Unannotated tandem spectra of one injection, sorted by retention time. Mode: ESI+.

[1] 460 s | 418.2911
peak_mz | Intensity
133.0625 | 110
150.1025 | 147
181.0400 | 125
204.0295 | 118
253.1492 | 107
304.1538 | 129
306.1714 | 213
307.1798 | 108
324.1465 | 122
328.2773 | 125
332.2364 | 108
364.0792 | 183
375.3185 | 159
418.2890 | 1000

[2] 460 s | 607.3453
peak_mz | Intensity
101.0579 | 40
111.0314 | 28
132.0613 | 34
277.1290 | 31
283.2614 | 244
284.2681 | 49
321.2075 | 31
335.1693 | 31
379.1618 | 71
435.1963 | 103
551.3154 | 57
604.3970 | 87
605.4050 | 28
607.3480 | 1000

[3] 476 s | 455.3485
peak_mz | Intensity
123.1137 | 144
146.1017 | 158
165.0842 | 137
175.1545 | 161
180.1002 | 139
211.1412 | 144
220.1660 | 133
233.1893 | 198
314.2668 | 163
317.1815 | 132
355.1646 | 132
437.3372 | 295
438.3421 | 244
455.3455 | 1000

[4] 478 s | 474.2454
peak_mz | Intensity
152.0126 | 89
163.0825 | 82
173.1350 | 487
175.1084 | 84
191.1419 | 1000
192.1416 | 136
209.1568 | 73
210.1590 | 79
265.0635 | 72
363.1807 | 94
379.2784 | 86
418.1754 | 300
420.1901 | 72
474.2414 | 363

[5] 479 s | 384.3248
peak_mz | Intensity
97.1032 | 24
109.0966 | 22
123.1170 | 51
145.0942 | 32
159.1097 | 28
164.0506 | 23
175.1472 | 35
177.1626 | 25
187.1488 | 22
243.1839 | 23
257.2448 | 39
285.2242 | 31
302.2410 | 118
384.3262 | 1000

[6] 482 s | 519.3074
peak_mz | Intensity
111.1146 | 113
200.0856 | 113
204.0424 | 118
240.1094 | 115
272.0941 | 171
302.1497 | 124
311.3034 | 147
405.2524 | 115
407.2075 | 125
461.2641 | 208
516.3259 | 135
517.3494 | 229
517.4025 | 114
519.3036 | 1000

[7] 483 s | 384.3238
peak_mz | Intensity
95.0882 | 155
102.0929 | 141
149.1317 | 125
169.1858 | 111
199.1426 | 104
205.0153 | 83
244.0499 | 117
255.2110 | 88
258.2215 | 84
280.2637 | 97
302.2433 | 94
339.2090 | 106
368.1967 | 99
384.3243 | 1000

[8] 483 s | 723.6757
peak_mz | Intensity
121.0989 | 47
123.1188 | 55
237.1152 | 47
238.2142 | 66
245.2220 | 58
280.2615 | 47
297.1400 | 70
311.2487 | 48
313.2734 | 79
362.3392 | 1000
363.3460 | 250
549.4831 | 255
550.4905 | 129
579.5051 | 63

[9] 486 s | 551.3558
peak_mz | Intensity
95.0867 | 121
163.1105 | 96
185.0783 | 736
221.1484 | 95
267.0842 | 143
280.1694 | 202
293.1597 | 97
327.1152 | 104
337.1685 | 102
439.2226 | 264
457.4476 | 108
549.3455 | 137
549.4708 | 102
551.3476 | 1000

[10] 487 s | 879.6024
peak_mz | Intensity
98.0961 | 50
186.0702 | 44
192.0426 | 47
217.0877 | 46
240.1171 | 43
311.2523 | 50
352.2878 | 122
509.1854 | 49
563.4902 | 60
564.3096 | 47
615.5135 | 44
818.3579 | 46
877.7826 | 126
879.6013 | 1000

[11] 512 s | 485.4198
peak_mz | Intensity
110.1146 | 156
111.0825 | 242
121.1005 | 615
125.0924 | 137
135.1187 | 262
149.1311 | 229
153.1258 | 175
191.1756 | 1000
192.1842 | 153
209.1880 | 298
209.2261 | 140
210.1947 | 189
241.2132 | 458
253.1110 | 155

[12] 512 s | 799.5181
peak_mz | Intensity
184.0730 | 73
185.0748 | 51
223.0854 | 57
315.1032 | 150
406.2439 | 42
413.2623 | 34
507.4082 | 51
521.2233 | 37
559.3140 | 52
653.4539 | 37
737.5467 | 29
796.5424 | 144
797.5370 | 151
799.5219 | 1000

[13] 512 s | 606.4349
peak_mz | Intensity
189.1233 | 94
190.1254 | 110
217.1221 | 153
217.1612 | 164
235.1323 | 234
258.1463 | 319
276.1571 | 523
281.1539 | 102
295.2038 | 1000
322.1618 | 232
336.1799 | 201
356.1109 | 106
434.2874 | 97
606.4360 | 242

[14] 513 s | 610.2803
peak_mz | Intensity
189.1257 | 51
217.1577 | 123
281.1542 | 80
295.2043 | 1000
296.2079 | 232
356.1101 | 103
443.2951 | 46
554.2169 | 41
610.2790 | 166

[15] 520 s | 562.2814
peak_mz | Intensity
189.1275 | 77
231.1723 | 43
247.2058 | 1000
248.2074 | 204
356.1129 | 104
357.1132 | 44
395.2971 | 70
562.2833 | 167

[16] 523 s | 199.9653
peak_mz | Intensity
113.0988 | 41
123.0077 | 89
130.0412 | 45
165.9782 | 697
166.9841 | 1000
167.9858 | 152
168.9829 | 159
183.0632 | 48
199.9626 | 53

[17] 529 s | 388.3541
peak_mz | Intensity
167.9937 | 85
234.0119 | 89
283.1489 | 40
289.1515 | 37
304.1331 | 70
304.1715 | 630
305.1764 | 87
306.1742 | 211
341.1923 | 36
371.2016 | 38
385.1783 | 45
386.2480 | 318
386.3683 | 61
388.3532 | 1000

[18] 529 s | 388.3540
peak_mz | Intensity
95.0826 | 76
121.0999 | 49
167.9926 | 118
179.9989 | 67
201.9694 | 96
202.0490 | 56
252.2262 | 68
304.1446 | 86
304.1722 | 296
305.1598 | 141
384.9123 | 59
386.2491 | 412
386.3405 | 45
388.3517 | 1000

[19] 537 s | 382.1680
peak_mz | Intensity
165.9783 | 295
166.9851 | 192
168.9801 | 49
199.9653 | 1000
200.9680 | 75
201.9621 | 118
298.3093 | 163

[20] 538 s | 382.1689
peak_mz | Intensity
165.9784 | 201
166.9852 | 251
167.9804 | 48
199.9634 | 1000
200.9650 | 78
201.9621 | 188
298.3085 | 739
299.3112 | 228
380.3843 | 128

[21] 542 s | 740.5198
peak_mz | Intensity
164.0068 | 67
265.2518 | 112
308.2937 | 56
339.2886 | 59
589.5161 | 115
599.5042 | 63
603.5331 | 1000

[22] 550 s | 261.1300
peak_mz | Intensity
133.1039 | 143
172.0874 | 71
184.1028 | 94
190.1374 | 87
200.0912 | 34
202.1277 | 108
218.1287 | 130
220.1895 | 116
229.0928 | 122
246.1485 | 94
261.1302 | 1000

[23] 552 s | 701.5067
peak_mz | Intensity
95.0842 | 63
109.1020 | 101
135.1158 | 59
149.1301 | 49
239.2361 | 47
294.2733 | 79
313.2706 | 53
325.2774 | 81
459.3220 | 95
460.3098 | 45
563.5020 | 1000
564.5081 | 238
589.3821 | 93
701.5067 | 686

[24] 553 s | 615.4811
peak_mz | Intensity
115.0876 | 41
177.0881 | 1000
193.1200 | 365
194.1183 | 44
309.2048 | 88
325.2338 | 60
337.2300 | 176
469.3442 | 96
470.3522 | 56

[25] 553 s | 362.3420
peak_mz | Intensity
127.0401 | 193
132.0846 | 147
167.9665 | 114
167.9908 | 1000
168.9978 | 91
177.0286 | 70
183.0961 | 108
282.2806 | 50
360.3614 | 51

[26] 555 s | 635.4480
peak_mz | Intensity
116.0687 | 27
197.0833 | 32
277.2560 | 25
324.2481 | 33
341.2784 | 31
501.2561 | 51
521.3140 | 127
522.3054 | 62
523.3212 | 209
524.3175 | 72
579.3853 | 45
633.4328 | 420
633.5053 | 25
635.4451 | 1000

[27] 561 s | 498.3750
peak_mz | Intensity
105.0352 | 75
119.0498 | 40
129.0679 | 317
135.0280 | 71
137.0419 | 803
138.0463 | 96
163.0587 | 69
207.1171 | 1000
208.1208 | 125
241.1073 | 155
242.1099 | 44

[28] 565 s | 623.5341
peak_mz | Intensity
115.0865 | 40
477.9892 | 71
540.0067 | 125
558.0229 | 42
622.0294 | 1000

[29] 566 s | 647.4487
peak_mz | Intensity
115.0848 | 971
116.0673 | 211
211.0585 | 256
213.0741 | 420
237.2157 | 152
333.2844 | 289
351.2990 | 622
352.2833 | 459
369.3097 | 704
391.2856 | 131
475.3009 | 210
535.3203 | 225
587.4234 | 154
647.4445 | 1000

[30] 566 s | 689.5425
peak_mz | Intensity
115.0834 | 207
137.0667 | 360
239.2377 | 93
377.3170 | 240
378.3055 | 110
391.2877 | 283
395.3278 | 230
547.4666 | 185
551.5021 | 245
575.4589 | 189
576.4675 | 84
672.5226 | 68
687.5197 | 93
689.5472 | 1000

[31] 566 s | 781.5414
peak_mz | Intensity
719.4973 | 55
720.5261 | 63
721.5330 | 67
739.4865 | 48
741.5083 | 95
743.5030 | 55
749.5215 | 60
750.4978 | 67
777.5289 | 232
778.0402 | 309
778.5259 | 157
779.0215 | 55
779.5153 | 683
781.5328 | 1000

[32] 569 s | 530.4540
peak_mz | Intensity
95.0855 | 124
169.9861 | 116
184.0131 | 111
260.2371 | 99
292.2238 | 184
293.2205 | 87
363.1595 | 82
402.2290 | 91
403.2256 | 139
430.2210 | 437
431.2318 | 82
474.4252 | 113
528.5410 | 87
530.4532 | 1000

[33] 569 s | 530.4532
peak_mz | Intensity
151.1591 | 52
167.9893 | 50
168.0010 | 66
170.8684 | 69
175.1449 | 54
219.1674 | 72
266.2331 | 81
267.1488 | 66
292.2251 | 63
324.0753 | 68
404.2124 | 58
430.2142 | 64
527.4671 | 72
530.4559 | 1000

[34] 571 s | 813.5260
peak_mz | Intensity
183.1003 | 297
285.0128 | 375
300.0639 | 385
355.0675 | 1000
611.4180 | 809
612.4117 | 416
619.3724 | 419
654.4136 | 382
655.4316 | 623
671.4299 | 473
698.4527 | 328
755.4919 | 765
811.4746 | 302
811.5350 | 354

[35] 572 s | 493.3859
peak_mz | Intensity
121.0967 | 53
259.0989 | 38
268.1857 | 39
269.1341 | 228
269.1931 | 38
381.2599 | 927
382.2620 | 234
493.3874 | 1000

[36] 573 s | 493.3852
peak_mz | Intensity
167.9956 | 44
193.1687 | 52
216.1734 | 46
223.1357 | 49
241.1656 | 44
269.1363 | 336
270.1434 | 46
289.7704 | 43
381.2594 | 1000
381.3332 | 47
382.2628 | 228
383.2730 | 67
491.2408 | 54
493.3844 | 908

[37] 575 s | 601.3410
peak_mz | Intensity
165.0841 | 110
231.0321 | 82
247.1022 | 112
247.1559 | 112
257.0587 | 84
325.2478 | 111
329.1993 | 91
333.1104 | 90
372.3309 | 84
490.3173 | 96
525.8560 | 97
545.3787 | 81
599.4886 | 103
601.3429 | 1000

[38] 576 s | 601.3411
peak_mz | Intensity
120.9700 | 587
133.0659 | 467
167.9855 | 467
238.1412 | 567
327.0799 | 440
351.2949 | 473
360.1823 | 540
378.1855 | 1000
422.3786 | 440
444.3045 | 733
580.4962 | 440
598.5306 | 700
599.4591 | 480
599.5257 | 713

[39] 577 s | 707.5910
peak_mz | Intensity
115.0851 | 681
313.2751 | 230
355.2830 | 1000
375.2979 | 189
377.3191 | 250
378.2968 | 391
395.3259 | 181
411.3114 | 186
563.5026 | 803
564.5023 | 269
565.4918 | 260
594.4057 | 240
705.5225 | 184
707.5912 | 323

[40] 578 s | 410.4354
peak_mz | Intensity
206.0995 | 102
207.0992 | 49
256.2652 | 73
284.2927 | 1000
285.2949 | 339
326.3336 | 41

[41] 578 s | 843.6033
peak_mz | Intensity
125.0841 | 70
279.0486 | 49
396.3356 | 46
418.2747 | 68
513.3553 | 44
649.4698 | 59
731.4126 | 47
761.6041 | 64
762.6461 | 52
777.4889 | 46
783.5877 | 152
784.6032 | 82
828.5454 | 56
843.6088 | 1000

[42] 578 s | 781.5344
peak_mz | Intensity
126.0641 | 54
243.0614 | 57
357.1680 | 66
425.2343 | 153
454.2121 | 63
575.4301 | 82
612.4094 | 62
642.4242 | 63
711.5276 | 61
711.5468 | 68
741.4873 | 93
778.5181 | 83
779.5153 | 290
781.5356 | 1000

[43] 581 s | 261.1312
peak_mz | Intensity
160.1108 | 66
174.0837 | 86
184.1014 | 64
220.8795 | 61
261.1292 | 1000

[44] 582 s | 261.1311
peak_mz | Intensity
151.0972 | 72
161.0991 | 96
165.0956 | 66
189.0978 | 118
214.1232 | 98
219.1218 | 92
243.1001 | 47
261.1295 | 1000

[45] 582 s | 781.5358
peak_mz | Intensity
97.0679 | 63
195.0015 | 84
198.9731 | 73
288.1583 | 60
437.2278 | 128
480.2593 | 63
575.4284 | 129
707.5073 | 87
709.4800 | 85
721.5198 | 86
741.5036 | 72
778.4825 | 71
779.5132 | 106
781.5457 | 1000

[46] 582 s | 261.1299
peak_mz | Intensity
122.0648 | 124
146.0798 | 71
166.0665 | 79
178.1044 | 70
179.1025 | 60
184.0990 | 58
186.0432 | 74
191.0577 | 100
205.1041 | 70
220.1044 | 40
230.8802 | 116
257.0662 | 90
261.1294 | 1000

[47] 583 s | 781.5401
peak_mz | Intensity
149.1020 | 45
195.0010 | 165
389.3558 | 47
437.2224 | 76
576.4268 | 49
577.4378 | 55
712.5241 | 48
741.4918 | 194
741.5389 | 58
742.5145 | 49
778.4853 | 57
778.5739 | 49
779.5109 | 254
781.5331 | 1000

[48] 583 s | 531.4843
peak_mz | Intensity
133.0994 | 79
156.9812 | 38
159.0721 | 93
197.9458 | 46
211.0613 | 103
233.2173 | 72
299.2768 | 56
334.3429 | 43
361.7983 | 59
482.4335 | 70
490.3784 | 71
510.4984 | 82
513.5237 | 37
531.4824 | 1000

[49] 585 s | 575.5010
peak_mz | Intensity
109.0999 | 173
167.9932 | 187
219.2050 | 216
296.2953 | 177
322.3099 | 167
324.3235 | 165
339.3367 | 703
341.3535 | 1000
362.2744 | 152
367.3727 | 537
368.3665 | 238
573.3849 | 141
573.4574 | 208
573.5259 | 357

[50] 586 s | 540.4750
peak_mz | Intensity
163.1307 | 77
167.9998 | 146
197.2041 | 64
254.1454 | 61
264.2801 | 98
282.2809 | 123
283.2876 | 104
300.3040 | 57
310.2909 | 62
314.2475 | 61
373.2546 | 64
524.5111 | 58
537.5247 | 100
540.4722 | 1000

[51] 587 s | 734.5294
peak_mz | Intensity
265.2463 | 303
279.1356 | 187
339.2888 | 179
355.2836 | 762
356.2794 | 330
381.2994 | 1000
391.2618 | 422
409.2666 | 185
590.5256 | 480
591.4988 | 707
592.5043 | 417
593.5124 | 375
594.5173 | 184
731.4208 | 215

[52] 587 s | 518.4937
peak_mz | Intensity
167.9712 | 128
182.1931 | 136
189.1640 | 103
224.2315 | 86
234.2187 | 95
245.0955 | 58
252.2344 | 273
267.2582 | 145
312.3279 | 1000
313.3345 | 280
448.4565 | 867
448.5250 | 107
449.4568 | 280
516.3645 | 74

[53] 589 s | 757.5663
peak_mz | Intensity
164.0084 | 115
195.0002 | 308
377.2656 | 132
381.2986 | 407
432.2305 | 101
515.3882 | 128
561.4066 | 103
615.4958 | 154
617.5057 | 87
645.4440 | 136
713.4768 | 137
738.5353 | 133
755.5018 | 126
757.5622 | 1000

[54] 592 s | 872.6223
peak_mz | Intensity
151.1043 | 26
314.1374 | 23
344.1296 | 26
362.1513 | 42
380.1776 | 30
462.2594 | 24
560.5607 | 27
593.2816 | 31
760.4822 | 24
810.6003 | 32
812.6118 | 74
813.6032 | 56
870.6110 | 132
872.6208 | 1000

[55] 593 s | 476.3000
peak_mz | Intensity
167.9663 | 77
167.9954 | 1000
168.9752 | 46
168.9966 | 132
169.9754 | 48

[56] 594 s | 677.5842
peak_mz | Intensity
115.0843 | 1000
116.0677 | 117
137.0667 | 82
141.0669 | 76
159.0704 | 92
359.3012 | 78
377.3162 | 552
378.3022 | 255
379.2975 | 77
395.3254 | 368
397.3372 | 96
413.3321 | 77
535.4719 | 312
677.5813 | 172

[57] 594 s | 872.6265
peak_mz | Intensity
272.1648 | 33
323.1194 | 41
334.1714 | 33
362.1548 | 169
363.1509 | 58
700.4731 | 51
760.4946 | 60
812.6020 | 94
813.5974 | 65
814.6093 | 41
869.6202 | 38
870.5845 | 141
870.6569 | 57
872.6183 | 1000

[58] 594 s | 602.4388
peak_mz | Intensity
117.0914 | 150
129.0694 | 208
132.0345 | 124
207.1137 | 271
339.3333 | 393
340.3342 | 160
350.3489 | 127
351.3012 | 127
367.3647 | 587
563.3778 | 110
599.4818 | 116
599.5427 | 1000
600.5391 | 730
600.6152 | 166

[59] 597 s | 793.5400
peak_mz | Intensity
198.9726 | 96
339.2832 | 75
466.2444 | 71
511.2737 | 98
575.4963 | 76
617.5172 | 1000
618.5172 | 365
619.5158 | 151
678.4373 | 71
705.3498 | 76
790.5518 | 255
791.5003 | 69
791.5859 | 438
793.5432 | 330

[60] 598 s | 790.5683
peak_mz | Intensity
198.9793 | 635
351.2257 | 174
548.3671 | 198
617.5353 | 368
671.5522 | 219
674.4518 | 247
675.4650 | 166
676.4601 | 166
678.4686 | 357
786.5840 | 848
787.5779 | 1000
787.6207 | 655
788.5015 | 618
788.5975 | 821

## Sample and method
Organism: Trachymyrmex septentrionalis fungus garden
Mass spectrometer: maXis
Sample: latitude and longitude as deposited: 34.92 N, 79.35 W; material: fungus garden; method: reverse phase C18, ESI positive, maXis Q-TOF; extract: dichloromethane-methanol 2:1
Dataset: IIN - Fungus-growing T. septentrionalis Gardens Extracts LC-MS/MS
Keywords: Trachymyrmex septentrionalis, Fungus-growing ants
